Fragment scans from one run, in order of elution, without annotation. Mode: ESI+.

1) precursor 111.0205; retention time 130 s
69.994	2
70.013	2
79.000	11
79.018	4
83.061	3
88.005	100
93.070	2
97.010	13
100.026	2
106.004	3

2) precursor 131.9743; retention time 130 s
56.049	2
63.025	3
80.993	8
88.014	3
90.904	8
97.008	4
99.004	33
104.009	11
111.987	3
113.964	4
122.020	100

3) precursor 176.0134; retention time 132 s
78.998	8
97.008	9
106.992	80
110.122	2
111.969	3
115.112	2
125.003	100
130.008	3
130.017	3
147.969	2
157.974	2
158.003	56
176.014	22

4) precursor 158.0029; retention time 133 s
54.948	3
70.943	6
78.998	9
88.953	4
95.974	6
97.008	15
106.992	58
111.969	44
113.060	2
125.003	100
129.979	12
130.017	2
139.963	7
158.003	5

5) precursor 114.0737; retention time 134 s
69.070	4
72.938	100
73.048	20
79.055	4
81.970	2
90.948	30
91.001	2
91.058	31
95.038	2
96.081	4
108.959	4

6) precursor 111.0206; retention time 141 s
55.060	2
56.966	5
70.013	3
79.000	15
79.018	4
88.005	100
93.023	2
97.010	16

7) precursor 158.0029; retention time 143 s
54.948	2
70.943	6
78.998	10
88.953	4
95.974	5
97.008	20
102.092	1
106.992	68
111.969	48
125.003	100
129.979	15
130.017	2
139.963	8
158.003	3

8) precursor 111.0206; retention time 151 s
50.015	2
55.055	2
56.943	2
66.050	2
69.045	3
79.000	11
79.018	3
86.940	2
88.005	100
97.010	15

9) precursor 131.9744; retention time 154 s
62.936	3
72.938	3
80.993	7
90.904	13
97.008	5
99.004	44
104.009	9
122.020	100

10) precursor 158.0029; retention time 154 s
54.948	3
63.003	3
70.942	6
78.998	10
88.953	4
95.974	10
97.008	15
106.992	69
111.969	50
116.977	3
125.003	100
129.979	12
139.963	7
158.003	3

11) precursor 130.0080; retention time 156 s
60.987	3
68.953	2
78.998	38
85.884	2
88.953	4
97.008	100
102.014	3
102.022	3
106.976	2
120.024	29
130.008	10

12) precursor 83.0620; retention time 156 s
51.613	62
53.508	61
56.050	100
56.697	59
64.835	55
65.545	52

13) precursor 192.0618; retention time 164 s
82.014	5
84.960	3
100.025	8
105.963	3
110.009	28
119.108	2
123.096	3
128.020	100
132.903	2
146.030	12
151.024	3
169.035	5
169.052	3

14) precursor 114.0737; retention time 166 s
60.070	2
62.025	2
63.012	2
68.050	2
69.070	3
72.938	100
73.048	30
79.055	4
90.948	31
91.058	40
111.869	2

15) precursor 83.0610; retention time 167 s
51.017	2
55.055	2
55.076	1
60.022	3
62.025	46
63.023	14
71.030	100
72.029	40
80.035	2
83.061	7

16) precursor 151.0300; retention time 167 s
69.984	16
82.014	8
83.015	27
86.993	6
87.994	16
100.025	9
101.025	29
106.005	8
110.009	8
111.010	41
128.020	21
129.020	100
133.999	6
147.031	9

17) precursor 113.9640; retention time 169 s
56.965	3
69.071	3
71.030	4
72.938	100
73.047	56
79.055	6
90.948	32
91.058	61
96.081	5
108.959	5
113.964	15

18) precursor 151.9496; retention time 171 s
68.983	7
69.984	18
82.014	8
83.015	32
86.993	6
87.994	17
100.025	8
101.025	28
106.004	7
110.009	9
111.010	39
128.020	20
129.020	100
147.031	9

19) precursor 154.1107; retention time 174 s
55.935	1
95.061	53
96.064	100
109.959	3
112.087	3
113.091	6
125.961	1
130.017	2
131.020	3
135.946	6
136.087	3
137.084	7
137.090	49
154.111	4

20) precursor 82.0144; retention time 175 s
55.042	1
56.965	3
62.025	26
71.030	100
71.910	1
80.035	3
82.014	3

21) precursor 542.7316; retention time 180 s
57.021	1
82.881	1
122.925	100
124.923	2
143.097	1
206.886	83
221.839	1
240.877	1
272.238	1
290.847	27
322.865	1
364.682	1
485.743	1
539.476	1

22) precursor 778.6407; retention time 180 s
122.925	100
124.923	7
152.846	4
190.912	7
206.886	75
208.883	4
247.778	5
274.873	26
290.847	61
320.867	5
358.834	6
719.188	4

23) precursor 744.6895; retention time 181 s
122.925	100
190.912	23
206.886	43
208.884	5
258.900	7
274.873	62
290.847	28
358.836	6
397.868	4
426.820	7
580.729	4
693.329	4

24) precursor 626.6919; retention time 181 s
50.898	4
122.925	100
143.096	4
206.886	89
221.216	8
254.209	4
290.847	51
395.409	5
528.482	5

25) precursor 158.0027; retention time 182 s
54.908	6
70.942	9
78.998	11
97.008	15
106.992	85
111.969	29
125.003	100
147.103	5

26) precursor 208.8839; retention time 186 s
75.990	2
86.875	2
121.967	6
122.925	15
124.923	40
135.132	2
135.982	7
148.914	2
153.993	100
173.074	3
177.879	2
192.069	5

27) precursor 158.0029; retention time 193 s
57.956	4
70.942	10
78.998	8
84.960	11
88.953	4
95.050	4
95.974	6
97.008	14
97.054	4
106.992	71
111.969	47
125.003	100
129.979	11
139.963	8

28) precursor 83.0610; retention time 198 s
51.922	7
55.055	17
71.030	9
77.010	6
83.061	100

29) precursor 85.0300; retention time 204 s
54.936	21
57.034	44
58.038	100
78.085	24

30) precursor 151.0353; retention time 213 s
56.965	7
68.983	13
73.029	6
82.014	22
86.993	14
98.976	13
100.025	30
101.008	12
105.004	13
110.009	32
110.013	26
119.018	36
128.019	100
146.030	14

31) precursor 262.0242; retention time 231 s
84.960	27
131.974	13
143.997	100
148.977	10
162.007	88
166.987	9
174.976	7
174.993	12
175.001	6
180.018	6
193.003	50
202.988	24
203.034	20
206.019	7

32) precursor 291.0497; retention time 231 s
97.992	18
172.976	30
173.030	18
185.042	17
187.058	34
188.023	18
190.987	41
208.997	35
214.002	87
229.019	32
232.013	100
250.024	33
273.010	18
273.058	70

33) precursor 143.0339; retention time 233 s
50.081	27
83.013	100
84.081	37
85.911	29
86.900	30
111.008	85
125.024	39
128.952	32
143.034	73

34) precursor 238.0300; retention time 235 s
60.045	3
122.020	3
140.030	11
160.061	2
166.046	100
176.972	3
178.010	8
190.003	5
192.024	6
196.020	6
208.014	14
210.009	6
219.805	2
220.082	6

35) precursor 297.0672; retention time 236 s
55.904	5
61.091	4
101.091	5
140.030	5
141.014	5
166.046	100
178.009	6
192.025	29
230.976	5
238.031	8
267.000	5
279.232	9
281.051	8
283.030	10

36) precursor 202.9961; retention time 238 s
84.960	100
97.992	12
102.971	7
116.002	6
131.974	10
133.975	33
143.997	82
148.977	5
162.007	84
166.987	5
179.980	6
180.018	7
184.970	14
193.003	15

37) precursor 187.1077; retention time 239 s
84.081	21
85.065	4
100.025	8
116.952	3
118.035	12
119.975	6
128.019	28
136.046	4
143.118	6
146.030	100
159.062	9
163.940	6
164.040	19
187.108	23

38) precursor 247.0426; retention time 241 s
86.097	6
97.992	6
187.917	15
188.001	13
188.058	5
206.011	10
218.026	12
228.944	25
247.042	100

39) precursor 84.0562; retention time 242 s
56.050	7
74.999	5
84.056	100

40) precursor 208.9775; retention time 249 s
72.045	8
78.986	2
107.086	2
107.930	6
120.048	3
138.058	3
149.941	69
167.951	100
168.025	5
173.074	10
181.057	5
190.988	5
192.069	21
208.978	2

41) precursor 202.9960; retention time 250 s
84.960	100
97.992	10
102.971	12
116.002	7
131.019	5
131.974	5
133.975	50
143.997	94
151.985	6
162.008	92
174.977	5
179.980	12
179.991	7
184.970	22

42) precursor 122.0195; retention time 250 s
55.011	3
57.889	4
75.081	4
79.018	7
97.008	11
104.009	6
122.020	100

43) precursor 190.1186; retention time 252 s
84.960	29
107.906	26
113.964	15
125.917	9
125.986	9
130.050	14
130.967	10
131.053	20
143.997	10
148.933	29
148.977	13
166.943	100
166.987	11
166.993	20

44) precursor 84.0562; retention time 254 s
56.050	7
84.056	100

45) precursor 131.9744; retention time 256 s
86.061	4
86.097	100
89.951	2
90.904	41
99.004	17
99.904	3
104.009	5
108.914	6
122.020	43
131.974	7

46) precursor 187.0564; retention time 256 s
55.935	13
100.025	9
105.935	14
116.952	14
118.035	9
118.968	8
119.975	29
128.019	27
128.951	12
146.030	100
163.940	36
163.965	10
164.040	13
181.951	12

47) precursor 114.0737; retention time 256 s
68.050	4
72.938	100
73.048	67
79.055	6
86.061	5
90.948	36
91.058	86
96.081	4

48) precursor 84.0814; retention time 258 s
53.003	58
53.998	20
56.050	98
56.895	16
84.081	100

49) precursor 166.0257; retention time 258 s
60.045	3
69.103	3
88.953	6
97.055	2
111.002	7
120.081	100
124.048	2
131.049	4
134.005	3
140.030	2
142.967	16
148.019	37
149.060	3
166.029	42

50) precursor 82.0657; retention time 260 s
52.019	5
53.003	100
53.974	5
53.998	19
58.973	4
62.025	5
67.990	14
71.030	14
82.066	16

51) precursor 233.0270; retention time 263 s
74.061	3
113.964	4
128.951	5
136.931	3
149.941	3
155.003	3
160.076	100
167.056	3
173.985	3
194.941	6
201.102	3
209.938	5
209.951	3
233.027	30

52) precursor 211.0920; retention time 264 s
71.050	4
80.993	10
81.070	3
99.004	100
108.914	8
108.988	11
126.998	82
128.019	4
130.022	5
147.050	4
158.016	3
169.028	4
169.035	4
193.053	6

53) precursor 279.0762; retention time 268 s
115.980	11
127.083	3
131.974	7
149.023	24
159.969	100
173.013	21
177.980	47
183.912	4
203.996	24
209.965	6
218.792	3
219.019	13
219.031	5
261.008	5

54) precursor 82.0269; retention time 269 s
53.003	100
53.998	18
67.990	7
80.058	12

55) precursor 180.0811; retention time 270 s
84.960	100
97.992	7
101.950	6
102.971	6
116.002	6
117.980	5
120.024	14
133.975	48
134.012	5
138.034	97
140.030	6
143.997	69
151.985	5
162.008	69

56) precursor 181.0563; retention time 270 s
78.998	11
84.960	100
97.008	56
102.971	10
111.969	6
139.035	10
139.964	2
140.030	4
140.991	3
145.018	5
163.028	18
163.046	9
179.061	10
181.057	74

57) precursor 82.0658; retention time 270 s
53.003	100
53.998	21
67.990	16
68.890	6
80.058	12
82.066	15

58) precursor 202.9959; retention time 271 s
84.960	100
97.992	7
102.971	8
113.964	7
116.002	7
118.943	4
133.975	47
143.997	66
151.986	5
161.970	6
162.008	75
179.980	8
180.018	7
184.970	6

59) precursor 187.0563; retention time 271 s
84.960	16
100.025	7
116.952	17
117.960	7
118.035	10
118.968	11
119.976	37
128.020	32
134.962	7
145.035	18
146.030	100
159.062	9
163.965	11
164.040	18

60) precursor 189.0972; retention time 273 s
68.983	13
86.993	78
105.004	100
115.039	3
121.973	6
123.014	15
129.020	4
129.040	3
130.017	3
146.030	3
147.031	15
147.050	50
148.027	13
165.061	16

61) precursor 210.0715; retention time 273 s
55.935	13
90.948	20
129.019	46
130.979	11
131.987	12
139.003	15
140.030	46
147.029	23
150.014	33
157.013	20
168.025	100
175.024	22
183.913	13
208.014	12

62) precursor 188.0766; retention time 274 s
86.993	17
100.025	11
105.004	16
110.009	8
113.964	4
118.035	17
128.020	48
136.046	4
142.086	4
146.030	100
147.031	9
147.050	15
164.040	15
165.061	5

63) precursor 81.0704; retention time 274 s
53.039	11
65.039	2
73.908	1
79.055	65
81.071	100

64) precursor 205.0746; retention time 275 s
74.953	4
84.960	100
90.948	6
102.971	9
118.943	19
135.970	10
136.953	14
145.017	4
145.035	5
146.030	7
163.028	13
176.972	5
187.009	5
187.082	6

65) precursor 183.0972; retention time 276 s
56.943	2
72.938	8
80.993	8
90.948	3
97.008	2
97.969	10
99.004	100
113.964	70
131.975	15
140.030	2
141.959	25
142.025	3
159.969	20
181.057	2

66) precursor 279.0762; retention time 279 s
57.070	5
115.980	14
149.023	28
159.969	100
161.030	4
173.013	27
177.980	52
194.944	4
203.996	29
209.964	8
219.019	14
219.030	4
236.950	5
237.909	5

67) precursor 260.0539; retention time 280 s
131.975	9
159.969	37
173.014	11
174.985	13
175.985	10
177.980	19
199.997	66
201.021	11
203.995	7
218.007	100
218.051	5
219.032	16
220.848	6
255.890	4

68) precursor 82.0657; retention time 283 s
53.003	100
53.998	12
67.990	10
80.058	13
82.066	13

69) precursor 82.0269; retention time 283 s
53.003	100
53.998	24
67.990	13
80.058	9

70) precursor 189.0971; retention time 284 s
68.983	15
84.960	6
86.993	78
105.004	100
121.973	3
123.014	17
129.020	6
129.040	4
130.017	3
146.030	3
147.031	11
147.050	54
148.027	9
165.061	13

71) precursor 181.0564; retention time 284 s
78.998	14
84.960	100
97.008	48
102.971	11
111.969	5
139.035	9
139.963	2
140.030	2
140.991	3
145.017	6
163.028	18
163.046	6
179.061	5
181.057	42

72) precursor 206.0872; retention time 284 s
84.960	41
102.971	6
117.960	5
118.943	7
119.975	17
128.019	26
129.996	6
136.953	9
146.030	100
157.991	10
163.940	12
164.040	18
164.970	6
182.981	19

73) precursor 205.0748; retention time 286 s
74.953	7
84.960	100
90.948	7
102.971	8
105.004	4
118.943	25
128.951	4
135.970	11
136.953	19
145.035	6
146.030	5
163.028	14
176.972	5
187.082	10

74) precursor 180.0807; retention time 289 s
84.960	100
90.948	7
97.992	9
102.971	9
114.957	8
117.980	11
118.943	7
120.024	8
133.975	44
136.953	10
138.034	72
143.997	69
161.970	7
162.008	63

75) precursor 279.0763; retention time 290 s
57.071	8
115.980	13
149.024	41
159.969	100
173.014	30
177.980	59
183.912	8
190.993	8
194.944	8
196.920	8
203.995	29
209.964	9
219.019	13
219.030	11

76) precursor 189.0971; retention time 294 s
68.983	12
84.960	13
86.993	72
105.004	100
115.039	4
121.973	5
123.014	17
129.020	4
129.040	4
146.030	4
147.031	10
147.050	44
148.028	11
165.061	12

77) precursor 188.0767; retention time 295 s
86.993	26
100.025	11
105.004	29
110.009	13
113.964	7
118.035	19
123.014	5
128.020	59
136.046	5
146.030	100
147.031	8
147.050	31
164.040	14
165.061	8

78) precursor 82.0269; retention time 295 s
53.003	100
53.998	14
67.990	10

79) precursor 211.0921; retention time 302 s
78.998	2
80.993	13
81.070	3
83.086	3
84.961	2
97.008	3
99.004	100
108.914	6
108.988	12
109.101	3
126.998	76
128.019	6
169.035	6
170.114	2

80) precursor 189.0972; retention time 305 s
68.983	14
84.960	8
86.993	79
105.004	100
115.039	4
121.973	9
123.014	11
129.021	7
147.031	10
147.050	45
148.027	8
148.051	5
165.061	11
165.962	4

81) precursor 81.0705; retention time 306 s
50.036	3
53.039	11
69.068	2
79.055	54
81.071	100

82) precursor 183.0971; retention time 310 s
56.943	4
72.938	12
80.993	5
88.933	2
90.948	3
97.969	15
99.004	69
113.964	100
118.943	2
131.974	23
141.959	33
148.977	2
159.969	25
164.970	3

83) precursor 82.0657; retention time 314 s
51.995	4
53.003	100
53.998	24
67.990	15
74.048	5
78.010	5
80.058	8
82.066	17

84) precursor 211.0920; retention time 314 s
80.993	10
81.071	3
95.086	5
99.004	100
105.034	3
108.914	3
108.988	14
109.101	3
113.108	3
126.998	73
128.020	4
145.009	3
156.069	3
169.035	4

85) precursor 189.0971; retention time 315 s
68.983	12
84.960	6
86.993	81
87.994	4
105.004	100
106.005	7
120.965	5
121.973	15
123.014	17
147.032	11
147.050	50
148.028	7
165.061	13
165.963	5

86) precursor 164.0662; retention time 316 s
84.960	19
85.964	7
100.025	4
104.009	6
105.935	4
116.952	10
117.960	8
118.035	6
118.968	14
119.976	23
122.020	100
128.020	14
134.962	4
146.030	41

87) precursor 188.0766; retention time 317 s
86.993	41
100.025	19
105.004	58
110.009	25
113.964	29
118.035	17
123.014	8
128.020	100
129.040	8
146.030	95
147.032	10
147.050	67
164.040	15
165.061	14

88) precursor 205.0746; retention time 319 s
74.954	9
84.960	100
90.948	13
102.971	8
105.004	10
118.943	42
128.951	14
135.970	18
136.953	33
163.028	11
163.940	9
176.972	13
186.965	8
187.082	24

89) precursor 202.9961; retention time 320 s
56.966	7
84.960	100
102.971	9
113.964	14
115.965	6
118.943	8
133.975	56
136.953	8
143.997	40
146.997	6
161.969	7
162.007	40
179.980	10
184.970	22

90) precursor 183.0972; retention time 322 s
56.943	3
72.938	12
80.993	3
90.948	4
97.969	14
99.004	45
113.964	100
118.943	2
130.967	1
131.974	23
141.959	38
148.977	1
159.969	28
164.970	3

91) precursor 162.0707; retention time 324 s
84.960	100
97.008	2
97.992	3
102.971	10
114.957	6
115.965	3
116.002	3
116.972	8
117.980	15
120.024	6
125.987	7
132.967	2
143.997	12
144.138	3

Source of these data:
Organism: Gossypium
Mass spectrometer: Q Exactive
Preparation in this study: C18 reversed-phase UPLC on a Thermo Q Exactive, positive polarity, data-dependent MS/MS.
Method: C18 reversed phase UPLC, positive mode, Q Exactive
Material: cotton leaves
Title: Massive Cotton pos gutcontent faeces
MassIVE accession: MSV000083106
